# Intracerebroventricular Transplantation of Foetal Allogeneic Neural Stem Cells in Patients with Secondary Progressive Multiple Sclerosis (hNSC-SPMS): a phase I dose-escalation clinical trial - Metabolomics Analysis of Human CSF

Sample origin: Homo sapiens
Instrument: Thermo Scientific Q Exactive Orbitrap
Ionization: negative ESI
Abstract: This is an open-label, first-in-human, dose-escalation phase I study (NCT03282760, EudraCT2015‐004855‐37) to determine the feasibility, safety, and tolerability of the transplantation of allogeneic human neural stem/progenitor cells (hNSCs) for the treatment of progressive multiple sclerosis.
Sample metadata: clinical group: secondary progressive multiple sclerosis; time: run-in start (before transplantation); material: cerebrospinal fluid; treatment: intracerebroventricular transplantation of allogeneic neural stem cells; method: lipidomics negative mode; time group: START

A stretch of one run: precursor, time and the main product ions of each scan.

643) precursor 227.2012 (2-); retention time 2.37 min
> 57.0412 5.33
> 60.8290 5.02
> 93.1838 5.69
> 107.9042 7.07
> 120.9513 6.77
> 125.3467 6.28
> 145.7070 6.96
> 181.7182 6.12
> 208.9767 11.47
> 210.9731 9.62
> 227.2015 100.00

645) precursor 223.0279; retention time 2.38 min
> 74.9893 5.87
> 92.9998 3.10
> 149.0082 3.65
> 206.9970 2.56
> 223.0279 100.00

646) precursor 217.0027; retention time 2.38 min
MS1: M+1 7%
> 59.0124 100.00
> 77.9180 2.46
> 80.0138 1.86
> 132.9807 3.11
> 171.8803 2.22
> 174.9917 36.23
> 214.8513 2.18
> 217.0024 17.61

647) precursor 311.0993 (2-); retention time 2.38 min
> 65.9186 9.99
> 80.3400 10.24
> 84.4837 10.70
> 85.8177 10.17
> 89.0414 93.26
> 111.4490 11.16
> 221.0487 26.83
> 223.0286 12.88
> 229.4707 10.26
> 239.2956 11.38
> 261.5473 9.72
> 279.0366 17.93
> 289.2907 9.80
> 311.0993 100.00

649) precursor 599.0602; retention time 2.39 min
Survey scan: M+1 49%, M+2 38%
> 69.0454 4.62
> 194.9942 5.06
> 418.9598 100.00
> 490.9997 8.61

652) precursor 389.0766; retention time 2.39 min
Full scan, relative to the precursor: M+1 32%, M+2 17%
> 59.0125 1.12
> 208.9758 31.45
> 266.9636 9.83
> 281.0162 1.12
> 282.9953 63.96
> 299.0266 100.00
> 301.0059 8.80
> 317.0381 1.19
> 357.0124 1.48
> 373.0443 5.68

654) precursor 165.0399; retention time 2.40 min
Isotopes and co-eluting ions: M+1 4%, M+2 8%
> 74.9893 6.98
> 91.0206 4.61
> 92.9999 5.13
> 149.0084 100.00
> 150.0081 1.48
> 165.0399 14.97

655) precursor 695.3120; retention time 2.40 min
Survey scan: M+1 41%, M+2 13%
> 59.0124 100.00
> 99.0927 17.58
> 131.9830 17.76
> 176.1545 18.12
> 273.3333 18.14
> 695.3181 18.27

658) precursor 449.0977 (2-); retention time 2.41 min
> 208.9763 22.60
> 225.0062 11.65
> 225.0258 15.67
> 226.0070 10.68
> 266.9643 10.79
> 268.9430 83.45
> 282.9945 47.09
> 299.0264 94.53
> 340.9835 17.61
> 342.9624 100.00
> 358.9914 66.21
> 377.0043 30.52
> 389.0760 14.58
> 433.0123 10.72

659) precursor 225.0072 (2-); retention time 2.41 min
> 74.9892 92.45
> 76.9861 43.28
> 93.0000 87.12
> 94.9969 36.19
> 149.0087 49.31
> 151.0051 52.34
> 208.9751 38.94
> 208.9934 100.00
> 243.0350 64.48

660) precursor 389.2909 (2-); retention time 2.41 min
> 59.0124 3.96
> 150.9884 1.51
> 208.9758 33.42
> 226.9871 1.32
> 266.9637 12.66
> 281.0172 2.36
> 282.9951 74.12
> 283.9955 2.72
> 299.0265 100.00
> 300.0271 3.92
> 301.0059 9.46
> 317.0360 2.65
> 357.0148 1.49
> 373.0453 6.48

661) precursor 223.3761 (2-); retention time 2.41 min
> 74.9893 100.00
> 93.0000 45.59
> 149.0084 69.11
> 206.9965 35.35
> 241.0372 22.56

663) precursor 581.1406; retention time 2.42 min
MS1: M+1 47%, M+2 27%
> 58.9870 17.98
> 91.0206 75.83
> 152.9453 20.23
> 153.8508 21.25
> 165.0400 29.05
> 191.1396 18.73
> 196.9663 21.66
> 223.0276 100.00
> 245.1594 22.30
> 278.7475 22.35
> 299.9995 20.23
> 359.0486 24.41

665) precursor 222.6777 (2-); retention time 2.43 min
> 74.9893 100.00
> 92.9999 41.07
> 149.0083 72.19
> 206.9967 63.26
> 241.0389 23.93

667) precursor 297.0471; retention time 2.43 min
> 59.9657 1.21
> 63.9015 1.26
> 74.9895 3.45
> 89.0413 1.31
> 149.0085 64.16
> 180.1055 1.56
> 223.0283 3.67
> 264.9848 45.41
> 265.0137 2.64
> 266.9651 1.53
> 281.0156 24.38
> 282.9946 2.92
> 297.0472 100.00

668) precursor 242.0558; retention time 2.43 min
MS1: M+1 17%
> 74.9892 1.96
> 91.0208 4.73
> 92.0201 2.63
> 92.9997 1.00
> 93.0174 2.58
> 224.0286 16.82
> 225.0248 8.36
> 226.0259 100.00

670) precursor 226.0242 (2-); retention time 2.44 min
> 74.9892 1.65
> 75.9889 0.85
> 76.9861 1.66
> 92.9997 2.35
> 93.9994 1.07
> 94.9969 1.45
> 96.4359 0.71
> 150.0082 1.22
> 151.0054 0.95
> 152.0053 0.88
> 209.9747 2.28
> 209.9943 1.81
> 226.0257 100.00
> 244.0364 2.38

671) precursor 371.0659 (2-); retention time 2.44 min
> 58.6129 3.89
> 71.9589 4.13
> 89.0413 36.50
> 95.6701 4.86
> 123.3863 6.92
> 128.9719 5.29
> 149.0087 32.71
> 192.5298 5.41
> 223.0279 100.00

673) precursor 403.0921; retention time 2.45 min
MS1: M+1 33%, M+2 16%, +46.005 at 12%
> 89.0414 12.02
> 222.9910 4.24
> 264.9844 29.00
> 265.0110 2.41
> 267.0002 3.54
> 281.0164 14.27
> 282.9967 8.95
> 297.0114 5.92
> 299.0264 10.92
> 301.0066 4.34
> 313.0423 100.00
> 371.0648 2.66
> 387.0622 11.87
> 403.0876 2.53

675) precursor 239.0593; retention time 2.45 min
> 74.9893 2.94
> 91.0207 10.06
> 92.9999 1.16
> 149.0085 1.16
> 223.0279 100.00

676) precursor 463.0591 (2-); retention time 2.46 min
> 59.0124 12.95
> 89.0415 100.00
> 91.0382 15.47
> 111.5082 10.77
> 282.9610 20.70
> 283.0173 16.82
> 332.2325 11.76
> 356.9763 12.24
> 358.1571 10.88
> 371.2208 12.25
> 373.0090 37.92
> 373.0641 93.95
> 377.6471 12.40
> 463.0588 43.26

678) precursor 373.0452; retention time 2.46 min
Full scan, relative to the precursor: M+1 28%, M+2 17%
> 74.9890 1.99
> 89.0415 13.70
> 91.0207 22.12
> 108.0747 1.82
> 149.0086 3.14
> 223.0284 3.46
> 225.0067 6.16
> 225.0266 2.81
> 266.9647 7.80
> 282.9951 100.00
> 301.0037 3.20
> 357.0138 26.07
> 358.9931 6.79
> 373.0450 38.50

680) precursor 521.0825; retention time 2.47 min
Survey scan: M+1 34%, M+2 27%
> 89.0412 55.22
> 181.0771 20.68
> 282.9956 48.68
> 310.7411 21.46
> 340.9840 100.00
> 371.0634 25.49
> 431.0309 42.38
> 521.0859 32.74

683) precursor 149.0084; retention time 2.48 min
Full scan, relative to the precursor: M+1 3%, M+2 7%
> 59.9658 1.07
> 65.0130 0.64
> 74.9892 6.22
> 87.0451 0.51
> 92.9999 5.99
> 136.9715 0.57
> 149.0085 100.00

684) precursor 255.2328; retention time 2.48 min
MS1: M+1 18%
> 97.9514 0.82
> 255.2328 100.00

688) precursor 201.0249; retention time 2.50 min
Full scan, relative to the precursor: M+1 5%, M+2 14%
> 59.0124 100.00
> 157.0348 5.02
> 159.0141 5.25
> 201.0247 13.13

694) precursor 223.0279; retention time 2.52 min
> 74.9893 5.78
> 93.0000 2.75
> 149.0082 3.30
> 206.9968 2.67
> 223.0279 100.00

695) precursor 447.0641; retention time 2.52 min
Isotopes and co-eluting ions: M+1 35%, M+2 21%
> 54.9177 2.28
> 59.0123 3.16
> 76.0091 2.44
> 89.0414 7.15
> 164.0457 2.37
> 208.9587 3.51
> 208.9753 13.13
> 223.0279 36.25
> 225.0072 100.00
> 243.0181 5.23
> 336.3633 2.64
> 340.9831 5.67
> 357.0139 18.71
> 447.0675 6.41

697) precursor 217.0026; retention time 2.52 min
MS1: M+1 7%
> 59.0124 100.00
> 174.9917 42.29
> 197.8297 2.50
> 217.0021 16.35

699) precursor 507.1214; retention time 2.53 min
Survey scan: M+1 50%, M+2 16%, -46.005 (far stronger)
> 59.0123 9.41
> 89.0414 48.12
> 152.8190 4.47
> 223.0269 10.56
> 225.0072 25.63
> 281.0168 19.73
> 282.9943 9.96
> 339.0038 12.24
> 355.8593 4.82
> 367.2696 5.21
> 371.0660 100.00
> 389.4012 4.46
> 445.0844 6.76
> 461.1161 15.53

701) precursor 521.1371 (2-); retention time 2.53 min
> 59.0124 37.13
> 89.0414 71.53
> 281.0159 20.89
> 282.9964 19.81
> 299.0266 23.62
> 339.0045 13.15
> 340.9827 29.32
> 355.0346 6.20
> 371.0661 100.00
> 398.9718 4.20
> 415.0036 5.94
> 431.0304 11.61
> 445.0849 9.44
> 461.1167 12.32

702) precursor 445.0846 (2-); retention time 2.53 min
> 51.4079 1.13
> 67.2481 1.36
> 70.1291 1.38
> 89.0414 100.00
> 113.2696 1.68
> 123.6531 1.59
> 282.9952 12.82
> 339.0018 7.40
> 355.0349 33.47
> 357.0150 6.25
> 445.0849 42.82

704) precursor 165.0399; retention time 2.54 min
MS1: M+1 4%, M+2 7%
> 74.9893 7.47
> 91.0207 4.65
> 92.9999 5.50
> 149.0085 100.00
> 150.0083 1.95
> 165.0399 15.60

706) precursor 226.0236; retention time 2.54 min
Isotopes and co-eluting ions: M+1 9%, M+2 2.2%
> 74.9893 2.40
> 75.9888 0.78
> 76.9864 1.06
> 92.9998 2.17
> 93.9993 1.29
> 94.9966 1.59
> 150.0086 1.63
> 151.0052 1.34
> 152.0068 0.67
> 195.8687 0.56
> 209.9770 2.19
> 209.9942 2.03
> 226.0258 100.00

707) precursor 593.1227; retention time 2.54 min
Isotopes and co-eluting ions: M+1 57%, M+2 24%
> 89.0414 100.00
> 139.9536 4.50
> 163.0608 6.03
> 340.9817 21.19
> 415.0008 6.13
> 431.0318 15.21
> 513.3717 5.29
> 572.6666 5.32
> 593.1188 34.52

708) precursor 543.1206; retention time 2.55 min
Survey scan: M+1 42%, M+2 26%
> 75.9394 5.84
> 89.0413 69.43
> 108.9008 6.15
> 157.9636 6.46
> 215.7529 7.45
> 260.9030 6.43
> 279.0395 10.60
> 281.0161 19.25
> 321.0501 9.13
> 339.0016 13.88
> 355.0337 8.84
> 371.0661 100.00
> 445.0841 18.48
> 461.1134 12.43

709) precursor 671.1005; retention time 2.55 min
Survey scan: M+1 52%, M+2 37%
> 57.5173 6.37
> 67.2035 8.56
> 73.2721 6.33
> 75.7041 6.37
> 109.5190 8.11
> 111.2911 8.05
> 137.3234 8.23
> 160.6736 8.04
> 165.5038 7.69
> 188.0763 8.29
> 490.9990 100.00

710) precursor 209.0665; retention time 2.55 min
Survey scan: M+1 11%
> 55.9531 1.72
> 57.0318 1.94
> 74.9893 4.25
> 136.9761 2.08
> 149.0085 100.00
> 150.9881 3.47
> 167.0187 3.63

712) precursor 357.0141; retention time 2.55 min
> 89.0413 15.04
> 121.0401 12.98
> 147.0935 13.61
> 191.7859 13.42
> 357.0131 100.00

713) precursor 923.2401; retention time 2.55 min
> 89.0414 41.70
> 281.0158 17.37
> 282.9953 6.99
> 299.0264 12.52
> 339.0034 8.73
> 355.0348 3.78
> 357.0129 1.80
> 371.0660 100.00
> 373.0467 2.15
> 375.0238 1.62
> 389.0767 2.48
> 445.0851 11.61
> 461.1163 32.74
> 593.1227 1.57

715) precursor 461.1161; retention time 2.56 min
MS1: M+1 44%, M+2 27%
> 89.0414 77.98
> 223.0276 2.39
> 264.9854 3.27
> 281.0158 29.86
> 282.9955 6.41
> 299.0271 1.29
> 339.0035 19.14
> 355.0351 8.85
> 357.0136 1.87
> 371.0660 100.00
> 375.0240 1.47
> 445.0842 9.63
> 461.1154 2.57

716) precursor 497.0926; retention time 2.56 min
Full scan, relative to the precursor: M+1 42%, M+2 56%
> 69.9042 91.80
> 143.1079 99.95
> 387.3123 95.90
> 417.7070 94.38
> 474.8359 100.00

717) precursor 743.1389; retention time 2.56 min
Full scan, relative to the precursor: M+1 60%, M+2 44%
> 63.8863 9.97
> 65.0391 11.51
> 89.0414 60.50
> 123.8535 12.01
> 287.1333 13.62
> 308.0407 14.59
> 425.2511 15.19
> 446.2539 12.63
> 490.9994 100.00
> 563.0443 16.03
> 653.0900 30.74

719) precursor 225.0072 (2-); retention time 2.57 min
> 74.9893 100.00
> 76.9862 35.45
> 93.0000 59.13
> 94.9967 16.44
> 149.0081 50.58
> 151.0048 67.06
> 208.9753 43.71
> 208.9938 59.60
> 243.0351 40.21

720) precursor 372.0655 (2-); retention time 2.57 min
> 89.0415 100.00
> 90.0406 13.68
> 90.0453 10.14
> 125.1929 6.77
> 138.7274 7.90
> 149.0081 12.12
> 223.0280 21.91
> 224.0278 26.39
> 230.5185 7.67
> 281.0169 10.31
> 282.0179 19.40
> 340.0036 21.73
> 369.8392 7.30
> 372.0673 21.79

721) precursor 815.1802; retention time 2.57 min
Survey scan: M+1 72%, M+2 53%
> 89.0415 80.62
> 467.0141 31.10
> 491.0003 100.00
> 562.2698 33.11
> 785.0662 36.11

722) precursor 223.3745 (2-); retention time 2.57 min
> 74.9893 100.00
> 92.9998 41.31
> 123.8331 7.88
> 149.0089 64.79
> 206.9967 36.60
> 241.0386 23.44

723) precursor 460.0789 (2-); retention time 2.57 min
> 51.0609 2.48
> 52.2170 2.36
> 54.2627 2.45
> 76.5370 2.89
> 89.0414 93.16
> 118.7628 3.10
> 124.3519 2.70
> 242.4698 2.87
> 281.0170 23.07
> 282.9958 7.76
> 339.0043 22.72
> 355.0338 6.26
> 371.0662 100.00
> 445.0836 10.10

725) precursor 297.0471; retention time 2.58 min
> 74.9893 2.83
> 89.0414 1.50
> 93.0001 2.97
> 137.8316 1.00
> 149.0085 64.06
> 158.8620 1.18
> 171.9975 1.20
> 223.0286 3.66
> 264.9844 41.04
> 281.0159 20.74
> 282.9953 7.72
> 297.0473 100.00

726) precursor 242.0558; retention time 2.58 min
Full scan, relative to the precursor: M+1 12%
> 74.9893 1.49
> 91.0206 5.01
> 92.0203 3.01
> 92.9999 1.97
> 93.0175 3.48
> 224.0282 12.52
> 225.0247 8.13
> 226.0257 100.00

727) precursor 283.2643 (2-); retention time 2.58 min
> 74.9893 3.36
> 92.9999 3.35
> 149.0085 3.18
> 206.9965 2.29
> 223.0279 100.00
> 241.0385 2.58
> 283.2644 16.87

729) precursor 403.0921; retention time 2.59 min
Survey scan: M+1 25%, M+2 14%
> 84.8953 3.65
> 89.0414 12.05
> 134.0943 4.21
> 237.1576 4.81
> 264.9841 27.47
> 267.0074 4.17
> 281.0162 10.71
> 294.0854 5.13
> 299.0264 11.72
> 313.0420 100.00
> 337.1556 4.52
> 387.0590 9.11
> 403.0937 5.79

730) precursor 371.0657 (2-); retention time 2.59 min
> 71.2937 1.88
> 72.4234 2.33
> 75.9124 1.91
> 77.2270 1.98
> 79.6467 2.44
> 89.0414 100.00
> 149.0085 18.07
> 202.2864 2.40
> 223.0279 48.75
> 264.9827 3.52
> 281.0159 19.43
> 339.0039 11.95
> 371.0645 24.32
> 375.0231 3.68

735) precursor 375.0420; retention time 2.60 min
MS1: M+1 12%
> 51.9458 7.81
> 91.0208 12.55
> 118.8862 10.64
> 186.0334 11.05
> 244.8177 12.66
> 282.9951 30.83
> 284.9943 100.00
> 359.0125 35.08
> 375.0433 63.09

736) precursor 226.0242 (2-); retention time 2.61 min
> 69.2615 1.02
> 74.9892 1.36
> 75.9890 1.07
> 92.9997 2.04
> 98.2816 0.95
> 99.9633 1.13
> 150.0076 1.33
> 151.0046 1.49
> 180.6800 0.98
> 197.2836 1.17
> 209.9756 4.58
> 209.9931 1.91
> 226.0257 100.00
> 244.0360 2.82

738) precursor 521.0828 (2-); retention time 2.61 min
> 59.0124 55.27
> 89.0414 69.48
> 281.0157 19.51
> 282.9950 17.21
> 299.0263 22.23
> 339.0034 13.54
> 340.9827 34.72
> 355.0352 5.72
> 371.0660 100.00
> 415.0022 5.53
> 431.0330 15.06
> 445.0858 9.06
> 461.1158 15.82
> 521.0829 25.29

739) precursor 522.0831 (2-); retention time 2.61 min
> 59.0124 54.59
> 89.0413 72.46
> 281.0167 11.18
> 282.0160 14.22
> 283.9952 15.87
> 299.0261 10.74
> 300.0271 15.82
> 340.9832 14.25
> 341.9833 25.44
> 371.0653 30.47
> 372.0662 100.00
> 432.0325 18.64
> 462.1182 14.81
> 522.0826 27.22

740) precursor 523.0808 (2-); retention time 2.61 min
> 59.0124 62.26
> 89.0413 65.48
> 91.0380 10.79
> 282.9929 13.57
> 301.0263 11.11
> 342.9670 21.64
> 371.0665 16.05
> 372.0668 20.46
> 373.0652 100.00
> 416.9958 12.19
> 433.0276 24.65
> 447.0827 16.63
> 463.1151 15.98
> 523.0806 27.39

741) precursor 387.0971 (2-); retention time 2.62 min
> 74.9892 11.05
> 89.0415 9.86
> 91.0203 5.62
> 92.9998 6.45
> 149.0085 95.65
> 155.7248 5.58
> 165.0399 100.00
> 264.9843 15.00
> 276.9964 5.08
> 281.0153 10.43
> 297.0474 64.99
> 299.0269 10.79
> 337.8561 4.68
> 353.5237 4.61

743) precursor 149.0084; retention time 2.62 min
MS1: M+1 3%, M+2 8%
> 74.9892 6.63
> 92.9999 6.35
> 149.0084 100.00

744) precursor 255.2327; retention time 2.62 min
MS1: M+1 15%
> 255.2328 100.00

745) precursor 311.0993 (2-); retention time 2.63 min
> 52.6528 10.94
> 59.5837 9.52
> 60.3566 9.08
> 74.1202 10.35
> 80.4885 10.36
> 89.0412 87.99
> 149.0088 12.01
> 215.5252 12.15
> 220.5636 12.67
> 221.0490 17.92
> 264.7348 12.84
> 268.6621 15.30
> 279.0373 16.30
> 311.0999 100.00

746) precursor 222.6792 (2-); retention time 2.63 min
> 74.9893 100.00
> 92.9999 41.74
> 149.0085 60.81
> 206.9961 50.00
> 241.0392 26.93

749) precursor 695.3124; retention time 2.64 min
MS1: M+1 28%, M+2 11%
> 52.9994 15.33
> 56.9315 14.44
> 59.0123 100.00
> 218.8001 21.17
> 308.2315 20.29
> 382.0604 20.47
> 549.4448 22.28

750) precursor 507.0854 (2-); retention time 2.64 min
> 59.0125 17.22
> 89.0414 52.88
> 208.9754 8.90
> 221.4280 3.58
> 225.0075 45.53
> 243.0182 4.72
> 281.0160 16.36
> 282.9937 6.29
> 299.0264 6.92
> 339.0030 6.78
> 371.0187 5.51
> 371.0660 100.00
> 445.0831 5.60
> 461.1172 13.96

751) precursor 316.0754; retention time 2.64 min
> 74.9893 9.22
> 91.0207 100.00
> 92.0197 26.12
> 92.0251 6.15
> 93.0001 14.09
> 93.0176 39.75
> 93.0233 6.89
> 112.0417 4.21
> 184.0947 3.80
> 217.8489 4.53
> 224.2148 4.35

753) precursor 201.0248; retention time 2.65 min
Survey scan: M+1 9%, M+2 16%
> 59.0124 100.00
> 157.0345 5.16
> 159.0140 6.63
> 201.0248 13.50

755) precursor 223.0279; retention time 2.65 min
> 74.9892 5.32
> 92.9999 2.81
> 149.0080 2.64
> 206.9961 2.02
> 223.0279 100.00

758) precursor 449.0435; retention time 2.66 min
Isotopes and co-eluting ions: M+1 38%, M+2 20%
> 89.0414 14.42
> 91.0208 3.66
> 225.0068 6.78
> 227.0050 9.43
> 268.9431 94.68
> 282.9943 3.54
> 340.9825 20.14
> 342.9621 100.00
> 358.9926 69.43
> 360.9728 7.72
> 377.0036 25.66
> 416.9798 6.61
> 433.0127 8.72
> 449.0432 85.74

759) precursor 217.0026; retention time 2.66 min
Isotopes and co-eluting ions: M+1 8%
> 52.9281 2.06
> 59.0124 100.00
> 132.9807 4.15
> 173.8968 2.51
> 174.9915 37.38
> 217.0029 12.78

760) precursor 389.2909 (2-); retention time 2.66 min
> 59.0124 17.44
> 89.0413 2.31
> 149.0085 3.50
> 165.0400 2.46
> 208.9758 36.79
> 266.9638 11.02
> 282.9952 63.72
> 283.9964 2.97
> 299.0264 100.00
> 300.0269 4.71
> 301.0055 8.14
> 317.0374 2.64
> 357.0135 1.67
> 373.0455 4.55

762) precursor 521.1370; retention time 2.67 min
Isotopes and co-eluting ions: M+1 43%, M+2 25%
> 59.0124 49.22
> 89.0414 71.04
> 281.0157 17.90
> 282.9951 19.35
> 299.0264 18.81
> 339.0033 10.59
> 340.9829 37.96
> 355.0355 5.52
> 371.0659 100.00
> 398.9708 7.86
> 415.0005 7.84
> 431.0333 18.77
> 445.0859 8.50
> 461.1198 11.88

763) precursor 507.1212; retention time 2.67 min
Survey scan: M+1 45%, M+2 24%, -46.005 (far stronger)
> 59.0124 11.96
> 89.0414 55.91
> 208.9748 3.56
> 225.0075 26.05
> 267.1170 3.87
> 281.0161 17.37
> 282.9963 7.14
> 299.0252 7.92
> 301.3054 3.56
> 339.0043 8.72
> 371.0661 100.00
> 416.9815 6.92
> 445.0842 9.56
> 461.1160 17.08

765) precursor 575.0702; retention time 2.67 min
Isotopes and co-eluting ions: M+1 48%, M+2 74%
> 60.9885 11.64
> 128.8612 13.70
> 268.9416 20.29
> 342.9618 23.63
> 358.9916 24.17
> 449.0459 100.00
> 456.9648 16.02
> 474.1982 13.18

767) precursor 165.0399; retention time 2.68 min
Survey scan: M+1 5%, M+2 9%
> 74.9893 6.17
> 91.0207 4.41
> 92.9999 5.88
> 149.0085 100.00
> 150.0081 1.51
> 165.0399 15.55

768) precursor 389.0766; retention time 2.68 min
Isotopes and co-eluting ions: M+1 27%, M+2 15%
> 59.0124 18.66
> 89.0416 2.10
> 149.0086 3.01
> 165.0400 1.77
> 186.0723 1.12
> 208.9759 37.48
> 266.9636 10.00
> 268.9427 1.50
> 281.0173 1.25
> 282.9951 63.28
> 299.0265 100.00
> 301.0047 7.76
> 317.0385 3.70
> 373.0446 4.66

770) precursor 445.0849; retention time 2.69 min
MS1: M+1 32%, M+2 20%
> 59.9568 1.48
> 89.0414 100.00
> 163.0605 1.83
> 221.1138 1.42
> 264.9851 1.70
> 282.9945 14.60
> 339.0029 10.89
> 355.0350 43.70
> 357.0110 6.90
> 413.0259 1.81
> 445.0848 45.78

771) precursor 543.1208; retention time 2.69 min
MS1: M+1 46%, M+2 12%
> 89.0414 29.03
> 112.0230 13.02
> 119.8934 13.28
> 281.0154 17.66
> 371.0666 100.00
> 374.7370 15.77
> 413.6623 16.52
> 516.3067 13.72
> 520.6735 13.57

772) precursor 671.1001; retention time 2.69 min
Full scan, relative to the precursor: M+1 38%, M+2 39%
> 108.0731 4.92
> 113.1354 6.04
> 168.9348 4.79
> 241.9601 5.43
> 409.0571 5.52
> 490.9997 100.00

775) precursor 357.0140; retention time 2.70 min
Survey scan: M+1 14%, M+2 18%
> 132.0210 10.73
> 149.0081 23.67
> 223.0307 15.55
> 264.9848 15.00
> 266.9639 14.72
> 268.1602 12.95
> 297.0469 45.87
> 299.0269 13.88
> 357.0141 100.00

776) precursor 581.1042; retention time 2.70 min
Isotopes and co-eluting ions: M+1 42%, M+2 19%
> 89.0133 10.96
> 89.0414 37.55
> 91.0208 16.98
> 149.0090 13.43
> 153.0967 11.27
> 165.0399 16.91
> 223.0283 31.69
> 282.9944 26.10
> 340.9833 94.09
> 415.0004 18.44
> 431.0337 32.76
> 490.9998 28.42
> 521.0816 100.00
> 577.6456 13.56

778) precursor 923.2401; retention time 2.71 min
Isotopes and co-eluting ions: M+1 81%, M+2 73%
> 89.0414 45.07
> 227.8948 2.20
> 281.0159 16.03
> 282.9958 7.82
> 299.0260 12.29
> 339.0025 10.49
> 355.0361 5.08
> 371.0660 100.00
> 389.0777 2.57
> 445.0859 9.74
> 461.1163 31.05
> 566.3867 2.06
> 593.1300 2.35
> 862.0413 2.11

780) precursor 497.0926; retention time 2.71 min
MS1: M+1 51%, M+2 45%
> 71.1044 75.98
> 226.1555 88.92
> 388.4279 82.91
> 394.0827 100.00

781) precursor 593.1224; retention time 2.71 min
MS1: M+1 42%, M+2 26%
> 89.0414 100.00
> 103.8747 9.34
> 340.9846 24.11
> 593.1236 39.58

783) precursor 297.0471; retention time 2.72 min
> 57.0131 1.04
> 74.9893 2.97
> 89.0412 2.36
> 92.9999 3.30
> 137.9962 1.16
> 149.0085 70.70
> 164.1292 1.20
> 167.0212 1.28
> 223.0267 1.87
> 264.9846 41.02
> 281.0159 24.54
> 282.9951 4.93
> 297.0472 100.00

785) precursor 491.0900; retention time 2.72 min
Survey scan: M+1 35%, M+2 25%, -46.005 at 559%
> 96.0526 19.26
> 268.9440 95.12
> 342.9620 58.94
> 351.8885 20.32
> 358.9956 34.55
> 377.0040 35.42
> 449.0442 100.00
> 491.0917 31.62

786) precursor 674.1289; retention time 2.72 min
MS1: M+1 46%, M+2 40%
> 61.9869 100.00
> 224.1294 5.73
> 331.7237 5.97
> 396.9059 5.83
> 492.0051 7.45
> 493.9991 20.90
> 574.9182 5.88

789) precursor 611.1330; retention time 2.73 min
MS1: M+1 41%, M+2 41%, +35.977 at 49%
> 89.0415 31.64
> 175.0209 5.43
> 236.2860 4.75
> 340.9823 80.81
> 387.7708 5.99
> 398.9686 10.51
> 415.0016 20.36
> 431.0320 38.16
> 521.0827 100.00
> 590.3103 5.08

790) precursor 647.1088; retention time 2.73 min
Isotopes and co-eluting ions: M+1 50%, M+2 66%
> 89.0415 18.32
> 132.8543 19.29
> 156.8298 19.93
> 205.1040 18.08
> 256.0827 20.20
> 340.9841 47.92
> 431.0335 25.05
> 521.0825 100.00

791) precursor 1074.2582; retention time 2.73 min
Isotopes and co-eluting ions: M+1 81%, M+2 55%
> 119.8456 21.31
> 128.0257 17.85
> 130.0678 25.78
> 161.9621 23.84
> 193.7956 21.20
> 218.0080 25.81
> 340.9850 39.72
> 521.0817 98.93
> 522.0841 100.00
> 694.5334 24.46
> 863.1960 25.15

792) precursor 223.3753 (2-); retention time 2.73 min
> 74.9893 100.00
> 92.9999 52.43
> 149.0085 60.53
> 206.9963 43.48
> 241.0385 28.07
